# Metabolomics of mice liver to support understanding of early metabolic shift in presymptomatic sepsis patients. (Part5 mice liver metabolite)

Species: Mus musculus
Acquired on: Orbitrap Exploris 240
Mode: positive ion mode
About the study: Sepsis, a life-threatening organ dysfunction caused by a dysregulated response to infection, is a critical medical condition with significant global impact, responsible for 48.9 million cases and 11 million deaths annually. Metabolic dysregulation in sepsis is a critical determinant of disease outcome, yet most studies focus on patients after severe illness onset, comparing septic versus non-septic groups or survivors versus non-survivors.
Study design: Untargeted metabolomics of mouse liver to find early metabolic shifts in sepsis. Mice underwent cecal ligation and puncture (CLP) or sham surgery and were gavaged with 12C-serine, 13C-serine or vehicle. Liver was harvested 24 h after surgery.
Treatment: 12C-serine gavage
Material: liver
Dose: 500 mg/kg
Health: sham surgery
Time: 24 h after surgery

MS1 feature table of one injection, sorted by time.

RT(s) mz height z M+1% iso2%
257 132.065 2.5e5 - - -
259 215.103 2.6e5 - - -
259 259.171 4.3e5 2 27 -
260 193.064 3.3e5 - - -
260 382.717 2.5e5 2 44 -
261 319.140 1.9e5 - - -
262 146.118 4.3e5 1 8 -
263 139.050 7.2e5 1 7 -
263 121.040 3.8e5 - - -
263 262.128 8.1e5 - - -
263 167.091 6.9e5 1 7 -
263 112.051 4.9e5 - - -
263 152.107 4.8e5 1 10 -
263 226.082 3.6e5 - - -
264 86.096 1.5e6 1 4 -
264 246.145 1.1e6 1 10 -
264 403.230 7.8e5 - - -
264 189.073 7.7e5 1 7 -
264 228.134 3.9e5 - - -
264 264.101 3.3e5 - - -
264 229.118 3.2e5 - - -
264 201.123 2.5e5 - - -
265 395.232 1.2e6 2 34 -
265 123.044 6.7e5 - - -
265 269.113 5.8e5 - - -
265 147.044 5.5e5 1 8 -
265 282.006 4.1e5 - - -
265 119.049 3.6e5 - - -
265 204.063 2.8e5 - - -
265 347.211 2.5e5 - - -
265 289.151 7.4e5 - - -
265 472.749 6.6e5 2 47 -
265 252.151 6.4e5 - - -
265 114.091 2.7e5 1 10 -
265 272.124 2.0e5 - - -
266 205.118 8.7e5 1 9 -
266 187.108 5.4e5 - - -
266 74.096 3.2e5 - - -
266 84.044 2.4e5 - - -
266 73.969 2.2e5 - - -
266 134.081 2.0e5 - - -
267 207.080 1.0e6 1 8 -
267 408.720 2.6e5 2 41 -
268 158.154 1.3e6 1 9 -
268 258.181 4.6e5 - - -
268 233.113 4.1e5 - - -
268 237.145 2.9e5 - - -
268 74.060 2.0e5 - - -
268 269.161 1.4e6 1 13 -
268 104.053 8.0e5 - - -
268 345.224 7.9e5 1 15 -
268 244.129 4.9e5 - - -
269 261.094 1.6e6 1 10 -
269 258.108 1.6e6 - - -
269 204.087 1.4e6 - - -
269 126.066 1.1e6 - - -
269 236.113 9.5e5 - - -
269 239.113 8.7e5 1 10 -
269 290.182 8.6e5 - - -
269 256.139 7.1e5 - - -
269 186.076 5.5e5 - - -
269 258.095 4.0e5 - - -
269 145.050 3.8e5 - - -
269 349.110 3.8e5 - - -
269 344.155 2.9e5 - - -
269 295.102 2.6e5 - - -
269 163.060 2.3e5 - - -
269 144.066 2.0e5 - - -
269 85.028 1.9e5 - - -
270 260.197 1.2e6 1 15 -
270 318.177 1.1e6 - - -
270 336.711 7.1e5 - - -
270 274.187 5.6e5 - - -
270 116.071 3.9e5 - - -
270 295.129 3.0e5 - - -
270 74.060 2.9e5 - - -
270 473.247 2.6e5 - - -
270 388.256 2.4e5 - - -
271 249.108 1.7e6 - - -
271 195.459 1.3e6 3 26 -
271 667.078 1.1e6 1 33 22
271 227.103 8.8e5 1 9 -
271 308.080 8.8e5 - - -
271 223.613 6.1e5 2 26 -
271 217.118 5.3e5 1 11 -
271 331.234 5.1e5 - - -
271 74.096 2.9e5 - - -
271 130.050 2.8e5 - - -
271 245.113 2.5e5 - - -
271 244.159 2.2e5 - - -
271 484.117 2.1e5 - - -
271 666.071 1.9e5 - - -
272 282.120 1.6e6 - - -
272 289.151 3.2e5 - - -
272 371.113 1.8e6 1 16 -
272 214.634 6.3e5 2 20 -
272 438.235 3.2e5 - - -
272 428.262 2.5e5 - - -
273 523.299 2.1e6 1 28 5
273 80.049 1.3e6 - - -
273 344.155 2.7e5 - - -
273 204.134 2.3e5 - - -
274 208.653 5.5e5 - - -
274 416.298 4.7e5 - - -
274 484.215 4.5e5 - - -
274 384.551 4.5e5 - - -
274 289.113 3.4e5 - - -
274 175.023 3.4e5 - - -
274 200.139 3.0e5 - - -
274 388.256 2.6e5 1 13 -
274 276.101 2.5e5 - - -
274 252.965 2.4e5 - - -
274 288.609 2.0e5 - - -
274 251.106 2.0e5 - - -
274 317.218 1.9e6 1 14 -
274 258.679 2.4e5 - - -
275 360.188 1.2e6 1 15 -
275 382.170 3.0e5 - - -
275 442.788 2.4e5 - - -
275 252.169 2.3e5 - - -
275 486.304 2.0e5 - - -
276 104.071 1.7e6 - - -
276 229.118 9.1e5 - - -
276 351.716 4.7e5 - - -
276 319.161 4.2e5 - - -
276 297.108 3.7e5 - - -
276 290.135 3.4e5 - - -
276 197.090 3.2e5 - - -
276 282.143 2.5e5 - - -
276 287.681 2.3e5 - - -
276 272.124 1.9e5 - - -
276 147.076 1.9e5 - - -
276 283.129 1.4e6 1 12 -
276 344.147 1.2e6 1 13 -
276 86.096 1.2e6 1 5 -
276 262.140 7.9e5 1 10 -
276 255.132 4.3e5 - - -
276 215.139 3.6e5 - - -
276 392.916 3.1e5 - - -
277 511.128 1.5e6 1 22 -
277 306.155 6.9e5 - - -
277 468.220 6.8e5 1 19 -
277 489.146 6.8e5 - - -
277 345.002 4.8e5 - - -
277 283.033 4.6e5 - - -
277 90.055 3.7e5 - - -
277 133.050 3.7e5 - - -
277 543.065 2.2e5 - - -
277 444.926 2.1e5 - - -
278 292.144 1.0e6 - - -
278 215.103 7.3e5 1 11 -
278 150.058 5.9e5 1 9 -
278 277.103 5.0e5 - - -
278 217.118 4.3e5 - - -
278 350.181 4.2e5 1 13 -
278 219.097 3.6e5 - - -
278 241.080 3.3e5 - - -
278 255.095 3.1e5 - - -
278 130.050 3.0e5 - - -
278 120.065 2.4e5 - - -
278 222.656 4.5e5 2 16 -
278 248.653 2.2e5 - - -
279 278.117 1.7e6 1 10 -
279 214.119 6.7e5 - - -
279 260.106 4.0e5 1 27 -
279 261.090 2.9e5 - - -
279 331.234 2.2e5 - - -
280 232.129 7.6e5 1 11 -
280 287.669 6.5e5 2 25 -
280 69.045 4.2e5 - - -
280 259.104 2.2e5 - - -
280 338.075 9.4e5 - - -
280 288.659 7.0e5 - - -
280 576.310 6.0e5 - - -
280 112.051 3.5e5 - - -
280 196.181 3.3e5 - - -
280 373.256 2.7e5 - - -
281 282.142 6.8e5 - - -
281 495.256 5.1e5 1 20 -
281 147.076 3.9e5 - - -
281 243.134 3.8e5 - - -
281 383.138 1.9e5 - - -
281 360.085 1.9e5 - - -
282 89.964 3.1e5 - - -
282 204.134 2.9e5 - - -
282 303.166 7.1e5 - - -
282 291.648 5.8e5 - - -
282 582.288 4.2e5 - - -
282 265.085 3.6e5 - - -
282 359.204 3.3e5 - - -
282 377.203 2.7e5 - - -
283 325.148 3.0e5 - - -
284 260.197 1.7e6 1 14 -
284 80.050 1.1e6 - - -
284 117.959 1.0e6 - - -
284 307.025 8.7e5 1 14 51
284 347.028 3.7e5 - - -
284 345.028 2.8e5 - - -
284 222.980 2.6e5 - - -
284 306.166 2.6e5 - - -
284 79.042 2.1e5 - - -
284 344.190 3.1e5 2 29 -
284 90.055 2.4e5 - - -
284 203.103 2.1e5 - - -
285 215.139 1.7e6 1 11 -
285 251.106 1.5e6 - - -
285 416.220 3.4e5 - - -
285 343.209 2.2e5 - - -
285 420.202 2.1e5 - - -
285 416.262 2.0e5 - - -
286 255.131 2.2e5 - - -
286 267.134 7.7e5 1 17 -
286 500.319 3.5e5 - - -
287 219.712 1.3e6 2 25 -
287 443.801 1.1e6 2 44 -
287 377.197 6.2e5 - - -
287 380.209 5.7e5 2 38 -
287 265.182 4.5e5 - - -
287 296.203 4.2e5 3 50 -
287 286.187 2.9e5 - - -
287 479.757 2.7e5 - - -
288 303.145 2.1e6 1 18 -
288 233.113 1.6e6 1 9 -
288 300.084 4.8e5 - - -
288 166.072 2.4e5 - - -
288 202.107 2.0e5 - - -
288 339.059 1.4e6 - - -
288 488.265 1.3e6 2 46 -
288 278.676 4.5e5 - - -
288 97.028 2.3e5 - - -
288 276.156 2.1e5 - - -
289 72.044 1.0e6 - - -
289 114.055 7.9e5 - - -
289 290.135 6.6e5 1 11 -
289 314.665 5.5e5 2 36 -
289 407.207 3.0e5 - - -
289 475.251 2.5e5 - - -
290 408.711 1.4e6 2 34 -
290 343.719 4.4e5 - - -
290 236.128 3.3e5 1 15 -
290 245.161 3.3e5 - - -
290 302.182 2.8e5 3 34 -
290 337.714 2.7e5 - - -
290 331.234 2.6e5 - - -
291 264.101 8.9e5 - - -
291 261.661 7.6e5 2 27 -
291 445.277 2.4e5 - - -
291 156.138 1.9e5 - - -
291 238.093 5.7e5 - - -
291 416.262 3.7e5 1 13 -
291 74.096 3.4e5 - - -
291 260.075 2.0e5 - - -
292 318.177 7.0e5 - - -
292 215.103 6.7e5 - - -
292 311.124 3.9e5 - - -
292 359.265 3.2e5 - - -
292 222.656 2.3e5 2 26 -
292 279.101 2.2e5 - - -
292 261.090 2.0e5 - - -
293 407.251 1.4e6 2 41 -
293 205.118 1.1e6 - - -
293 252.159 8.8e5 1 16 -
293 345.213 3.6e5 - - -
293 347.193 2.1e5 - - -
294 358.712 5.5e5 - - -
294 293.693 3.7e5 - - -
294 378.081 2.1e5 - - -
294 172.133 2.0e5 - - -
295 271.065 1.0e6 - - -
295 217.057 5.8e5 - - -
295 174.051 4.4e5 - - -
295 345.225 4.2e5 - - -
295 254.038 3.5e5 - - -
295 287.039 2.0e5 - - -
295 423.471 2.0e5 - - -
295 451.738 1.2e6 2 41 -
295 164.057 1.2e6 - - -
295 359.240 6.3e5 1 14 -
295 389.240 2.7e5 - - -
295 165.041 2.6e5 - - -
295 564.292 2.5e5 3 77 -
295 457.277 2.5e5 - - -
295 186.039 2.2e5 - - -
296 175.048 1.1e6 - - -
296 285.580 1.1e6 2 20 -
296 168.066 7.0e5 - - -
296 570.153 4.6e5 - - -
296 323.193 2.6e5 - - -
296 136.039 2.2e5 - - -
297 253.118 1.6e6 1 13 -
297 311.665 5.7e5 - - -
297 430.241 4.1e5 - - -
297 238.144 3.0e5 - - -
297 359.265 2.5e5 - - -
297 166.050 2.5e5 - - -
297 291.672 2.4e5 - - -
297 383.704 2.1e5 - - -
298 270.156 5.1e5 - - -
298 487.262 2.2e5 - - -
298 389.203 2.0e5 - - -
298 320.170 2.7e5 - - -
298 74.060 2.6e5 - - -
299 482.236 1.9e6 1 22 -
299 176.092 4.2e5 - - -
299 301.133 2.7e5 1 19 -
299 231.134 2.1e5 - - -
300 239.103 1.8e6 1 12 -
300 667.358 1.4e6 2 70 -
300 385.129 6.7e5 - - -
300 478.108 4.6e5 - - -
300 463.214 3.7e5 3 68 -
300 452.568 2.1e5 3 63 -
300 136.076 2.1e5 - - -
300 244.129 5.4e5 - - -
300 291.119 5.4e5 - - -
300 273.108 3.5e5 - - -
300 330.187 3.4e5 - - -
300 266.184 2.5e5 - - -
301 161.032 8.0e5 - - -
301 80.049 7.7e5 - - -
301 140.034 6.6e5 - - -
301 263.124 5.9e5 - - -
301 122.024 3.9e5 - - -
301 225.121 3.3e5 - - -
301 418.208 1.9e5 - - -
302 268.104 8.9e5 - - -
302 437.251 3.7e5 - - -
302 246.145 2.8e5 - - -
302 340.198 2.2e5 - - -
302 253.505 1.3e6 3 32 -
302 436.272 7.7e5 2 43 -
302 400.261 4.4e5 2 30 -
302 699.222 3.8e5 - - -
302 359.265 3.7e5 - - -
302 406.713 2.2e5 - - -
303 515.192 1.6e6 - - -
303 446.272 1.2e6 1 23 -
303 471.220 1.0e6 1 18 -
303 359.240 9.3e5 - - -
303 387.271 5.2e5 - - -
303 444.229 5.1e5 2 35 -
303 317.182 3.3e5 - - -
303 632.842 3.0e5 2 58 -
303 276.144 2.9e5 - - -
303 374.719 2.8e5 - - -
303 489.303 2.1e5 - - -
303 365.149 1.9e5 - - -
304 262.165 2.0e6 1 11 -
304 307.044 1.5e6 1 10 9
304 153.066 1.4e6 1 9 -
304 575.125 1.1e6 1 22 -
304 138.043 6.6e5 - - -
304 369.013 5.2e5 - - -
304 459.268 4.1e5 - - -
304 409.219 3.4e5 - - -
304 365.218 3.1e5 - - -
304 313.126 2.6e5 - - -
304 388.256 2.4e5 - - -
304 310.176 1.4e6 1 17 -
304 258.145 6.8e5 1 14 -
304 599.090 3.4e5 1 38 56
304 442.769 2.9e5 2 48 -
304 416.287 2.9e5 - - -
305 542.623 9.3e5 3 82 -
305 417.246 8.2e5 1 16 -
305 430.223 6.0e5 2 32 -
305 217.118 5.6e5 - - -
305 316.187 4.4e5 - - -
305 201.123 3.7e5 - - -
305 501.267 3.3e5 - - -
305 542.257 3.3e5 - - -
305 515.793 3.1e5 - - -
306 315.089 5.2e5 - - -
306 199.144 4.3e5 - - -
306 345.225 4.2e5 - - -
306 296.158 3.3e5 - - -
306 681.094 2.7e5 - - -
306 479.256 2.0e5 - - -
306 223.118 1.0e6 1 9 -
306 222.079 7.6e5 - - -
306 80.049 6.9e5 - - -
306 269.113 5.9e5 - - -
306 374.240 3.4e5 - - -
307 411.235 2.1e6 1 19 -
307 117.959 8.5e5 - - -
307 284.099 5.2e5 1 11 -
307 152.057 4.3e5 - - -
307 435.740 2.6e5 2 43 -
307 199.180 2.6e5 - - -
307 347.192 1.9e5 - - -
308 331.198 8.8e5 - - -
308 326.182 7.9e5 1 17 -
308 284.124 3.9e5 - - -
308 332.182 3.8e5 - - -
308 331.234 3.3e5 - - -
308 302.135 3.2e5 - - -
308 490.599 2.7e5 3 69 -
308 342.127 2.3e5 - - -
308 290.171 2.1e5 - - -
308 276.137 1.9e5 - - -
